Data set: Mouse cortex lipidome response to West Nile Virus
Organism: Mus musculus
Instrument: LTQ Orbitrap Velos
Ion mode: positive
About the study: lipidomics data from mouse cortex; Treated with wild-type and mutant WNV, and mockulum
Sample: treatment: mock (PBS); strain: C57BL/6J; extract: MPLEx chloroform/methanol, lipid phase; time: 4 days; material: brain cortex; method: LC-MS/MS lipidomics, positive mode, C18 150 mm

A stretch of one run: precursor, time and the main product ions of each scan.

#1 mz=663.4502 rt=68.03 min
(95.0854,4%)
(109.1009,2%)
(383.1394,10%)
(439.2022,48%)
(495.2643,100%)
(551.3274,15%)

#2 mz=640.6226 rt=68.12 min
(283.3236,21%)
(284.3115,3%)
(311.2057,2%)
(373.4341,2%)
(423.4225,2%)
(433.4585,2%)
(535.6373,5%)
(553.5195,2%)
(564.7197,6%)
(568.4694,2%)
(581.4227,2%)
(582.4300,4%)
(584.5430,3%)
(604.8339,6%)
(622.7233,100%)
(623.6402,19%)
(624.5955,8%)

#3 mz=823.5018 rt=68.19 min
(95.0853,81%)
(96.0707,37%)
(97.1008,49%)
(109.1002,96%)
(111.1168,46%)
(123.1149,36%)
(130.9054,38%)
(163.0646,36%)
(184.0724,67%)
(247.1056,45%)
(269.8673,35%)
(282.7673,33%)
(328.0229,37%)
(328.1895,38%)
(340.0045,100%)
(455.1203,39%)
(492.9868,34%)
(506.7500,34%)
(603.5225,44%)
(639.3055,34%)
(727.5443,38%)
(810.0187,34%)

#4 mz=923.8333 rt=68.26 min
(257.0488,13%)
(487.4504,8%)
(513.5457,13%)
(526.9877,15%)
(539.4518,10%)
(548.4238,14%)
(613.3646,14%)
(627.4739,8%)
(640.6351,7%)
(649.6133,100%)
(650.5664,27%)
(655.6479,11%)
(672.1484,9%)
(703.5725,8%)
(853.1776,12%)
(864.5839,57%)
(865.2653,12%)
(865.9122,14%)
(904.9772,82%)
(906.0563,43%)
(907.0011,23%)
(915.6053,19%)

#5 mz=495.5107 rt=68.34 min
(135.0675,9%)
(223.1170,11%)
(229.2268,9%)
(251.2237,9%)
(257.2730,13%)
(271.3296,23%)
(285.2607,17%)
(299.3395,18%)
(313.2756,18%)
(327.2960,21%)
(341.3300,28%)
(355.3414,20%)
(369.3744,20%)
(383.3720,32%)
(397.4589,25%)
(405.4387,11%)
(411.5059,13%)
(423.4440,10%)
(425.4883,14%)
(439.2574,100%)
(440.2725,17%)
(475.4279,16%)

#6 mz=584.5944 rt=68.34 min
(97.1356,10%)
(145.8849,12%)
(160.0560,10%)
(220.0876,100%)
(233.9449,12%)
(301.1981,11%)
(320.2497,13%)
(432.4569,34%)
(433.8704,13%)
(434.6912,12%)
(490.4217,12%)
(554.4503,14%)

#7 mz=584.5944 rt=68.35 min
(175.1189,8%)
(235.2150,14%)
(251.0480,21%)
(273.1666,6%)
(311.3121,13%)
(315.3910,7%)
(354.9664,13%)
(397.2770,24%)
(440.5075,11%)
(455.4542,12%)
(460.4695,14%)
(496.4591,24%)
(504.4431,21%)
(511.3606,10%)
(513.5326,15%)
(525.4145,33%)
(548.5352,32%)
(549.3846,12%)
(552.4449,7%)
(566.6732,100%)
(567.6956,79%)

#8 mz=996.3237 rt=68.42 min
(149.0445,69%)
(151.0410,7%)
(167.0548,20%)
(209.0109,6%)
(221.0837,100%)
(222.0841,22%)
(223.0799,16%)
(225.0422,90%)
(226.0430,17%)
(227.0373,14%)
(239.0942,52%)
(240.0943,14%)
(241.0912,7%)
(281.0503,27%)
(282.0509,9%)
(283.0469,7%)
(295.1029,21%)
(296.1024,6%)
(299.0608,39%)
(300.0612,11%)
(301.0571,11%)
(355.0695,7%)

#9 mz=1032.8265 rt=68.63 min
(264.2538,87%)
(265.2874,50%)
(612.7867,91%)
(613.6986,100%)
(614.6754,63%)
(615.6772,20%)
(616.7521,10%)
(630.7266,20%)
(631.6920,49%)
(632.7326,12%)
(652.7105,7%)
(703.3860,7%)
(707.1470,8%)
(757.7908,6%)
(793.5891,9%)
(848.8530,31%)
(849.8801,11%)
(971.9406,21%)
(972.8086,49%)
(1013.9495,32%)
(1015.0608,22%)
(1015.7803,8%)

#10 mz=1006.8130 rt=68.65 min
(264.2809,98%)
(265.2015,31%)
(293.3017,40%)
(389.9311,18%)
(476.2728,19%)
(559.5768,30%)
(560.6158,27%)
(576.3658,20%)
(586.7170,88%)
(587.6801,100%)
(589.7721,55%)
(605.6399,18%)
(618.4517,25%)
(648.3044,17%)
(768.6262,21%)
(929.0154,19%)
(947.6835,34%)
(970.9003,25%)
(977.2684,20%)
(987.9541,50%)
(989.0526,76%)
(989.8583,23%)

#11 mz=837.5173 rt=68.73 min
(340.0520,15%)
(341.0614,3%)
(445.5458,15%)
(446.5396,49%)
(463.4828,34%)
(464.5070,100%)
(653.7067,10%)
(761.5455,2%)
(791.5908,4%)
(821.3530,28%)

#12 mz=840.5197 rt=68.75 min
(217.2068,5%)
(339.8060,9%)
(341.1096,7%)
(341.9610,6%)
(445.4603,13%)
(447.4930,21%)
(463.4980,19%)
(464.5363,100%)
(465.5635,44%)
(654.5604,8%)
(655.7402,93%)
(657.6187,6%)
(666.4818,8%)
(699.6306,8%)
(751.9205,5%)
(781.7405,28%)
(782.7383,18%)
(793.5807,15%)
(797.6912,5%)
(812.6989,11%)
(822.6641,25%)
(823.5889,59%)

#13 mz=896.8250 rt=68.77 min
(387.3201,30%)
(547.2784,21%)
(612.8156,22%)
(617.2521,19%)
(643.5078,25%)
(684.4987,25%)
(711.6639,67%)
(713.3489,18%)
(740.4816,42%)
(754.0779,19%)
(773.5638,18%)
(785.9038,24%)
(786.8130,23%)
(809.8964,18%)
(812.8037,31%)
(837.0044,54%)
(837.7118,88%)
(876.8922,31%)
(878.7534,100%)
(880.0244,29%)
(888.5559,22%)
(894.8199,19%)

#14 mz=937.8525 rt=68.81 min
(251.0943,13%)
(290.3214,15%)
(429.9838,18%)
(632.9780,12%)
(754.0044,22%)
(778.5509,12%)
(788.6923,16%)
(801.5432,22%)
(802.9677,19%)
(812.6063,9%)
(878.3794,16%)
(888.6550,21%)
(894.0720,23%)
(900.1299,18%)
(906.5314,10%)
(909.1749,39%)
(910.8376,37%)
(919.3373,34%)
(920.0483,100%)
(921.0984,43%)
(922.0321,12%)
(923.4292,11%)

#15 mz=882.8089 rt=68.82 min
(95.0861,15%)
(103.9967,10%)
(156.8728,11%)
(184.0733,31%)
(255.3123,14%)
(278.9388,20%)
(305.9825,12%)
(313.6752,15%)
(578.2792,10%)
(614.8191,13%)
(741.4252,28%)
(785.6006,15%)
(794.4724,18%)
(795.4827,100%)
(846.6412,12%)

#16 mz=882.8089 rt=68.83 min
(225.1197,14%)
(465.4538,14%)
(478.3763,8%)
(528.7187,19%)
(599.4492,20%)
(685.7881,7%)
(712.9968,21%)
(719.4730,10%)
(794.5377,13%)
(795.6511,100%)
(796.8470,19%)
(823.8916,9%)
(864.1222,39%)
(865.1746,88%)
(865.9745,29%)
(868.5919,6%)
(876.6385,10%)

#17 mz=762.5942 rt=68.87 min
(183.9831,100%)
(185.0456,10%)
(524.4958,2%)
(621.4561,5%)
(719.5145,3%)
(743.8281,4%)
(744.7285,5%)

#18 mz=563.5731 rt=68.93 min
(471.5703,5%)
(489.5917,22%)
(491.6013,4%)
(509.5822,100%)
(510.5693,4%)

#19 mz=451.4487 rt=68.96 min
(153.0037,3%)
(157.2021,2%)
(209.1763,4%)
(349.4164,2%)
(377.4641,22%)
(379.4067,7%)
(397.4140,100%)
(433.3425,3%)

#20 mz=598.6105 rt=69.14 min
(151.0293,10%)
(263.3061,10%)
(312.3828,25%)
(313.2270,86%)
(344.1910,17%)
(389.4764,13%)
(458.3792,9%)
(527.3770,9%)
(542.1177,35%)
(543.3029,33%)
(580.4176,100%)
(581.6426,65%)

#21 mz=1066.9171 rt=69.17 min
(440.3276,10%)
(516.8002,16%)
(564.9463,8%)
(625.4872,10%)
(627.7101,10%)
(635.6313,10%)
(648.9833,8%)
(779.8970,9%)
(894.7430,12%)
(923.9420,9%)
(956.7188,8%)
(962.0930,8%)
(986.9771,11%)
(1003.8020,23%)
(1005.0302,38%)
(1007.0800,28%)
(1007.9351,29%)
(1009.2296,14%)
(1021.0522,14%)
(1031.0961,35%)
(1048.9843,100%)
(1050.0933,19%)

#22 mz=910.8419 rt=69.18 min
(95.0859,36%)
(189.1105,24%)
(199.1706,30%)
(283.0171,63%)
(283.2606,32%)
(319.3101,23%)
(412.8937,26%)
(438.8881,24%)
(451.4473,38%)
(479.4809,100%)
(602.5230,20%)
(780.1973,25%)
(850.8680,38%)

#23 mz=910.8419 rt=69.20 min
(345.0060,12%)
(347.0665,11%)
(405.0272,13%)
(514.4556,11%)
(535.8577,8%)
(579.2588,18%)
(600.9608,10%)
(601.6855,14%)
(606.4374,9%)
(628.6461,10%)
(648.6795,17%)
(654.4574,11%)
(656.4996,44%)
(668.4104,8%)
(769.1494,16%)
(783.0632,9%)
(853.1229,22%)
(877.5488,18%)
(891.0330,9%)
(892.0066,42%)
(892.9875,100%)
(893.6772,14%)

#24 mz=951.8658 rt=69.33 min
(351.2585,6%)
(528.6594,3%)
(621.6316,50%)
(622.5510,100%)
(623.5278,51%)
(624.4774,17%)
(645.5614,38%)
(646.5024,80%)
(647.5055,40%)
(648.5992,5%)
(693.5453,4%)
(694.5421,52%)
(695.5809,31%)
(696.6274,4%)
(891.8444,4%)
(932.9668,4%)
(934.0220,7%)
(934.9261,8%)

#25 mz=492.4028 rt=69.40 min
(401.9663,61%)
(435.3755,75%)
(438.4674,48%)
(439.7828,61%)
(474.6918,100%)
(475.4464,54%)

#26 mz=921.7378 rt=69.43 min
(311.3260,5%)
(312.3434,3%)
(371.3497,3%)
(424.4786,3%)
(438.7388,3%)
(451.4450,5%)
(479.4875,4%)
(480.5014,9%)
(507.7221,5%)
(508.6209,6%)
(535.7021,5%)
(575.5762,51%)
(576.5684,100%)
(599.3788,3%)
(621.6796,4%)
(622.6473,10%)
(650.0475,5%)
(650.7438,6%)
(768.6871,2%)
(886.9796,2%)
(903.7860,11%)
(904.8118,64%)

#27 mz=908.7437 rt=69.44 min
(259.1087,13%)
(358.4356,22%)
(430.1895,31%)
(486.4274,21%)
(488.6805,9%)
(597.7844,44%)
(653.9889,29%)
(657.4095,14%)
(773.8529,42%)
(782.7826,66%)
(807.8674,15%)
(812.2748,20%)
(819.9121,36%)
(821.8276,40%)
(845.9423,37%)
(864.0315,31%)
(873.2974,52%)
(881.1024,72%)
(888.3746,24%)
(890.1254,100%)
(890.9182,85%)
(891.8687,54%)

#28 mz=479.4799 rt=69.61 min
(387.4752,4%)
(405.4632,16%)
(425.4538,100%)
(426.4442,7%)
(461.4991,4%)

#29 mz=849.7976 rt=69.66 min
(176.9828,1%)
(344.9247,1%)
(545.5674,2%)
(575.7780,2%)
(593.5698,4%)
(594.8167,2%)
(596.6962,2%)
(608.5289,2%)
(621.5671,8%)
(681.8107,3%)
(698.6371,1%)
(751.7651,5%)
(760.0746,5%)
(777.8655,3%)
(792.6519,3%)
(793.4557,2%)
(819.7666,2%)
(822.2527,4%)
(831.7889,4%)
(833.9155,2%)
(842.0569,3%)
(849.7893,100%)

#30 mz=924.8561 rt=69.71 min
(327.3777,2%)
(351.2774,2%)
(597.5974,22%)
(598.6076,12%)
(599.6301,5%)
(600.6366,3%)
(621.5640,100%)
(622.5455,53%)
(643.4705,3%)
(644.5903,2%)
(645.5791,15%)
(646.5536,9%)
(669.6848,50%)
(670.6066,30%)
(671.5942,3%)
(672.6865,2%)
(907.1473,3%)
(907.9711,4%)

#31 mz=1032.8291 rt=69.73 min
(264.2051,75%)
(267.3373,2%)
(368.4514,4%)
(586.6664,25%)
(588.7240,4%)
(604.7065,8%)
(614.6840,100%)
(615.7504,3%)
(616.8086,20%)
(632.7738,33%)
(682.6362,7%)
(768.7310,6%)
(793.8715,3%)
(794.8121,2%)
(848.9882,3%)
(972.9934,13%)
(974.8267,2%)
(984.0551,3%)
(997.0592,3%)
(999.8702,3%)
(1013.9612,4%)
(1015.0299,9%)

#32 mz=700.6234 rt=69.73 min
(90.9526,42%)
(95.0853,100%)
(110.1056,36%)
(123.1166,72%)
(138.1657,38%)
(149.0431,39%)
(149.1338,44%)
(164.0402,44%)
(332.4055,46%)
(338.2631,39%)
(403.1426,39%)
(424.4780,47%)
(466.9585,44%)

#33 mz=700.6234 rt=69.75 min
(337.3452,2%)
(364.8438,3%)
(369.2666,2%)
(388.3067,3%)
(390.4159,6%)
(427.3489,2%)
(441.4070,2%)
(513.5336,2%)
(537.5724,3%)
(551.6656,2%)
(562.4869,2%)
(602.4920,2%)
(640.7466,4%)
(642.6555,4%)
(643.6614,3%)
(654.8753,2%)
(665.6234,4%)
(682.7563,22%)
(683.6654,100%)
(691.7504,3%)

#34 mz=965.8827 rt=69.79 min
(479.5695,15%)
(530.7702,13%)
(635.5566,14%)
(656.5440,15%)
(657.7654,23%)
(694.5305,14%)
(775.5424,15%)
(815.1481,13%)
(837.9352,15%)
(847.6005,26%)
(877.7671,24%)
(878.3848,52%)
(880.7865,14%)
(882.7067,22%)
(909.7646,39%)
(930.6481,18%)
(936.4949,29%)
(937.1477,74%)
(943.6858,13%)
(947.0828,33%)
(948.1024,100%)
(949.1550,42%)

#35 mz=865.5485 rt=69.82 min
(340.0273,10%)
(491.5257,100%)
(848.4570,19%)

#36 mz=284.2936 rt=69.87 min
(88.0832,21%)
(102.1424,15%)
(124.0706,5%)
(153.1422,10%)
(168.9800,6%)
(172.0359,5%)
(198.0831,6%)
(199.1104,6%)
(200.2331,6%)
(222.9957,6%)
(226.0025,9%)
(238.1539,6%)
(239.2078,6%)
(248.2299,28%)
(249.1084,5%)
(266.3014,100%)

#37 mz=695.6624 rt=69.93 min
(311.3657,23%)
(413.4482,7%)
(417.3054,11%)
(471.4841,8%)
(551.6504,9%)
(565.5997,14%)
(580.5698,10%)
(597.5681,11%)
(598.6235,11%)
(622.4427,10%)
(635.4183,48%)
(636.3682,8%)
(637.5621,12%)
(639.5233,23%)
(647.4338,9%)
(649.6186,9%)
(650.5745,17%)
(659.7065,8%)
(665.3073,7%)
(677.7205,100%)
(678.6598,54%)
(679.3452,35%)

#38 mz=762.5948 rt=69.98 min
(184.0181,100%)
(184.9706,8%)
(186.0905,2%)
(577.5391,4%)
(621.6404,2%)
(744.7959,4%)

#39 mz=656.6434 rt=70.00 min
(213.1646,31%)
(214.1359,29%)
(215.1631,13%)
(227.2793,12%)
(229.1909,12%)
(241.1814,32%)
(242.2866,28%)
(353.2997,12%)
(371.3627,16%)
(372.3806,14%)
(394.3728,12%)
(439.4986,37%)
(452.5429,74%)
(453.4200,45%)
(466.4714,29%)
(467.5325,45%)
(479.5432,17%)
(480.5105,62%)
(481.4703,100%)
(495.4203,11%)
(638.5920,42%)
(639.6249,78%)

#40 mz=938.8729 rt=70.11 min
(95.0855,32%)
(106.8603,23%)
(145.0215,21%)
(145.8286,21%)
(185.1526,24%)
(199.1691,29%)
(241.2139,37%)
(268.0327,21%)
(274.8452,24%)
(307.7384,21%)
(325.2338,23%)
(344.8663,23%)
(353.3776,26%)
(451.4500,41%)
(479.4807,75%)
(501.4023,26%)
(507.5128,100%)
(643.3966,21%)
(684.7490,24%)
(724.2400,21%)
(860.9257,26%)
(912.7880,24%)

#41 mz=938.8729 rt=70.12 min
(542.4280,16%)
(630.5275,15%)
(656.6216,12%)
(669.6151,20%)
(681.7017,11%)
(682.6265,35%)
(683.5237,41%)
(684.4951,24%)
(741.7012,12%)
(756.6713,15%)
(814.5160,16%)
(840.2405,11%)
(850.8145,18%)
(855.0095,14%)
(865.8018,12%)
(879.5420,15%)
(894.6945,13%)
(897.0593,15%)
(911.6608,17%)
(920.1166,29%)
(920.9459,100%)
(921.8882,54%)

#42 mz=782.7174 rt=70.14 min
(95.0855,3%)
(124.9995,2%)
(146.9814,32%)
(184.0728,100%)
(252.2676,3%)
(264.2682,17%)
(509.4551,6%)
(523.4714,4%)
(537.4854,4%)
(577.5188,12%)
(599.4996,20%)
(723.4941,6%)

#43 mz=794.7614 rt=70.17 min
(100.9441,2%)
(104.0977,2%)
(117.9064,2%)
(128.1217,2%)
(162.1692,2%)
(184.0733,7%)
(252.2679,8%)
(264.2677,100%)
(265.2732,7%)
(266.2722,2%)
(282.2776,9%)
(300.9631,2%)
(423.8423,2%)
(456.7703,2%)
(479.4841,3%)
(495.5352,3%)
(632.6304,4%)
(653.5362,7%)
(758.7676,3%)
(776.7861,8%)

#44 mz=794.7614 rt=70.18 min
(264.3318,65%)
(379.3098,4%)
(454.4191,3%)
(548.8909,2%)
(602.5173,9%)
(612.6368,5%)
(613.9027,21%)
(614.7281,100%)
(616.7921,12%)
(631.9473,8%)
(632.7795,61%)
(734.8020,2%)
(776.7791,15%)
(794.7550,94%)

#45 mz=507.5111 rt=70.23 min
(237.1817,2%)
(247.2811,3%)
(307.3008,5%)
(417.5023,3%)
(435.5211,8%)
(453.5178,100%)
(489.5515,2%)

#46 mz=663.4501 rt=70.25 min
(95.0853,3%)
(109.1009,3%)
(383.1394,11%)
(439.2021,49%)
(495.2642,100%)
(551.3272,14%)

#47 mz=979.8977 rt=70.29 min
(649.6204,50%)
(650.5995,100%)
(651.6173,34%)
(652.7078,10%)
(673.5961,25%)
(674.6489,42%)
(675.6940,13%)
(676.6747,5%)
(693.6030,30%)
(694.6067,79%)
(695.6027,42%)
(696.5620,5%)
(962.2008,9%)
(963.0051,5%)

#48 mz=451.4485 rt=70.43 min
(359.3976,6%)
(361.3589,4%)
(377.3832,13%)
(379.4671,5%)
(397.4071,100%)
(433.4280,3%)

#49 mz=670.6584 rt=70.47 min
(227.2338,33%)
(228.0934,23%)
(229.2311,9%)
(241.2662,10%)
(242.1776,14%)
(255.2981,28%)
(256.1535,39%)
(257.2286,15%)
(424.3437,13%)
(425.4926,16%)
(452.5147,60%)
(453.5466,86%)
(465.5323,13%)
(466.5490,26%)
(467.5713,40%)
(479.4844,26%)
(480.5209,73%)
(481.5505,100%)
(495.5796,8%)
(652.6928,35%)
(653.6503,42%)
(670.6594,79%)

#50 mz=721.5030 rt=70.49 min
(184.0430,48%)
(281.1537,12%)
(331.7781,12%)
(335.3553,29%)
(336.3960,12%)
(409.3839,20%)
(423.4356,44%)
(424.4506,19%)
(483.4367,16%)
(533.4272,14%)
(580.5940,60%)
(595.4751,12%)
(606.6582,38%)
(623.5589,22%)
(661.7036,25%)
(663.5912,14%)
(668.7965,13%)
(675.4600,12%)
(685.7147,19%)
(703.7773,100%)
(704.8260,86%)
(705.5493,24%)

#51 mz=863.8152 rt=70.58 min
(261.1904,100%)
(390.4294,23%)
(533.3651,48%)
(569.5958,33%)
(577.7879,36%)
(647.3721,30%)
(678.5177,56%)
(765.7527,45%)
(782.1501,83%)
(789.8611,81%)
(802.0488,47%)
(846.4231,68%)

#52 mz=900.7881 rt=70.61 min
(269.2174,3%)
(270.2431,2%)
(287.2070,6%)
(288.2052,4%)
(313.2959,2%)
(577.5856,30%)
(578.5944,88%)
(579.5653,85%)
(599.5565,3%)
(600.5809,11%)
(601.5800,13%)
(625.5630,4%)
(626.5852,12%)
(627.5633,15%)
(865.8534,6%)
(882.9807,13%)
(883.8463,100%)

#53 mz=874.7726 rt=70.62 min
(189.2204,5%)
(287.2971,6%)
(334.2411,4%)
(378.7293,3%)
(448.4779,3%)
(543.6692,2%)
(551.6033,21%)
(552.6713,42%)
(553.6648,32%)
(575.6903,8%)
(599.6981,7%)
(600.6006,10%)
(603.5646,5%)
(645.1057,9%)
(684.7975,2%)
(744.8223,5%)
(755.6637,4%)
(789.7100,5%)
(837.9303,2%)
(856.8180,27%)
(857.9105,76%)
(874.7697,100%)

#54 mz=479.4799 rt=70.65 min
(111.1001,8%)
(125.0996,10%)
(137.1275,9%)
(149.0261,11%)
(153.1161,11%)
(163.1526,9%)
(167.1546,8%)
(177.1186,9%)
(185.1841,9%)
(193.1657,9%)
(195.2275,12%)
(199.2125,9%)
(205.2625,11%)
(265.2570,11%)
(293.2531,12%)
(299.2978,7%)
(321.3421,12%)
(341.3733,15%)
(405.4640,100%)
(406.7690,8%)
(426.5096,99%)
(461.5519,11%)

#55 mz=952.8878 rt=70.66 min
(341.2874,2%)
(625.5892,3%)
(627.6163,3%)
(649.5688,100%)
(669.4944,51%)
(933.9174,3%)

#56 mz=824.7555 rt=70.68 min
(523.5040,8%)
(524.4983,35%)
(525.5127,40%)
(526.1436,3%)
(536.6364,5%)
(537.6042,3%)
(538.7489,4%)
(549.7040,20%)
(550.5468,72%)
(551.5552,100%)
(552.5632,67%)
(553.6180,66%)
(564.6125,4%)
(565.5920,3%)
(578.3555,22%)
(579.6435,38%)
(644.7279,11%)
(662.8698,4%)
(765.6587,3%)
(806.7731,7%)
(807.8016,29%)
(808.6858,4%)

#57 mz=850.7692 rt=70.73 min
(423.5088,11%)
(437.4502,8%)
(479.7265,8%)
(507.5515,7%)
(548.9498,7%)
(549.7382,17%)
(550.5802,34%)
(551.6271,51%)
(552.6385,24%)
(553.6863,33%)
(563.5321,6%)
(565.5364,6%)
(575.7236,10%)
(576.5610,45%)
(577.5579,100%)
(578.6573,57%)
(579.5516,42%)
(604.5704,7%)
(818.8829,10%)
(832.9062,9%)
(833.9265,40%)
(834.8940,10%)

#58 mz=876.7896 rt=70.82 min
(552.6527,11%)
(553.6793,3%)
(573.6171,12%)
(574.8834,6%)
(575.7008,11%)
(576.6371,51%)
(577.5887,85%)
(578.6364,45%)
(579.6657,65%)
(601.6013,10%)
(602.5686,50%)
(603.5873,61%)
(604.5866,17%)
(605.7454,16%)
(621.5488,27%)
(731.7479,5%)
(735.7755,7%)
(816.7888,4%)
(842.0067,10%)
(859.2522,19%)
(859.8856,100%)
(876.8019,47%)

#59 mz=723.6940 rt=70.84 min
(361.2756,20%)
(364.2207,40%)
(517.3865,7%)
(523.2134,7%)
(539.6437,6%)
(588.7801,6%)
(599.5891,39%)
(600.6079,7%)
(625.6592,33%)
(626.4433,14%)
(629.5054,8%)
(663.5198,7%)
(664.4194,7%)
(677.6654,9%)
(679.1255,15%)
(680.9683,17%)
(681.6747,51%)
(689.0865,8%)
(706.1100,100%)
(706.8932,45%)
(707.8450,16%)
(714.8480,6%)

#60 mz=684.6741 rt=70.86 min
(242.3019,14%)
(270.2320,56%)
(271.3213,16%)
(284.2603,26%)
(297.3450,21%)
(298.3734,31%)
(299.3599,20%)
(341.0803,11%)
(354.8462,19%)
(410.7151,10%)
(423.4470,11%)
(424.5042,39%)
(425.5206,44%)
(429.1396,47%)
(430.1008,81%)
(439.4539,27%)
(452.5158,100%)
(466.7809,23%)
(480.6860,31%)
(666.8422,24%)
(667.7421,50%)
(668.6838,15%)

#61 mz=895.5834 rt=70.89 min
(312.2634,20%)
(340.0289,16%)
(562.3542,19%)
(568.8621,24%)
(570.4577,16%)
(612.5900,35%)
(614.0321,23%)
(638.7775,20%)
(641.1244,23%)
(643.6577,16%)
(658.9440,23%)
(711.8376,19%)
(735.6896,20%)
(780.7310,22%)
(835.6427,67%)
(836.7510,29%)
(850.2223,18%)
(858.9569,20%)
(860.1560,55%)
(877.4812,100%)
(878.2841,18%)
(888.5376,26%)

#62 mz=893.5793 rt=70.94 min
(235.1232,2%)
(237.2301,2%)
(291.3454,4%)
(337.3821,3%)
(340.0878,7%)
(488.1006,2%)
(507.5338,2%)
(513.4461,3%)
(519.6218,100%)
(555.3593,3%)
(631.4208,2%)
(637.8856,5%)
(747.4886,3%)
(782.2872,2%)
(793.7913,2%)
(808.6444,9%)
(833.7362,4%)
(834.8702,2%)
(863.8707,3%)
(875.5171,20%)
(876.5531,12%)

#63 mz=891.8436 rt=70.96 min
(432.2738,35%)
(444.4315,29%)
(481.5157,42%)
(543.6447,37%)
(551.6969,32%)
(571.6840,40%)
(588.6171,50%)
(621.5734,45%)
(623.1089,38%)
(623.7627,32%)
(635.6844,35%)
(661.5132,48%)
(665.8975,72%)
(723.5441,30%)
(767.7970,36%)
(818.0548,28%)
(832.1909,100%)
(833.6381,31%)
(849.7542,27%)
(855.7114,23%)
(862.4835,34%)
(874.8223,63%)
